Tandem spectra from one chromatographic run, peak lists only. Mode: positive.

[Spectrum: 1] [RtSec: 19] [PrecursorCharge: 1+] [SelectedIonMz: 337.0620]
m/z, intensité
132.003, 161
138.053, 64
146.019, 60
175.046, 76
203.077, 140
204.025, 264
217.056, 63
247.067, 75
279.057, 159
337.062, 1000

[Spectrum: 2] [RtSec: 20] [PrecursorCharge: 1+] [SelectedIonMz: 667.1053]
m/z, intensité
102.936, 42
108.035, 36
251.173, 42
289.691, 48
315.080, 646
331.055, 187
353.034, 45
375.016, 1000
376.019, 54
613.948, 45

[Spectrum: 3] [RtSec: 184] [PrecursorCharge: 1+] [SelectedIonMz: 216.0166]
m/z, intensité
165.012, 100
166.020, 235
216.017, 1000

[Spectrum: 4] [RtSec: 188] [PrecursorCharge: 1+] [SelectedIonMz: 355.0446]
m/z, intensité
110.060, 65
121.064, 56
126.055, 112
127.058, 79
138.055, 127
139.058, 61
171.029, 76
213.192, 44
328.004, 58
355.043, 1000

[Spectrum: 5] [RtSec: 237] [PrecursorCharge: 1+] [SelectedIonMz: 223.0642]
m/z, intensité
87.035, 306
95.086, 692
107.086, 495
109.101, 439
119.086, 394
121.101, 455
123.080, 320
165.128, 550
205.159, 396
223.064, 1000

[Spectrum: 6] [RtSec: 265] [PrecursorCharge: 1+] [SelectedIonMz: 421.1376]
m/z, intensité
85.923, 65
99.044, 571
104.108, 65
349.117, 126
421.138, 1000

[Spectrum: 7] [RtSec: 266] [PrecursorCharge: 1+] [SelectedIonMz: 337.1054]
m/z, intensité
55.963, 55
58.965, 57
69.958, 62
337.104, 1000

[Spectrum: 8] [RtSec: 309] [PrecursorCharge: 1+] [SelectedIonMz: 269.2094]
m/z, intensité
80.948, 64
94.013, 62
181.083, 137
269.209, 1000

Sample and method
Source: Homo sapiens
Mass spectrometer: Q Exactive
Clinical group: osteoarthritis
Material: plasma
Data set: 05122022 Osteoarthritis plasma
Tags: plasma, arthritis
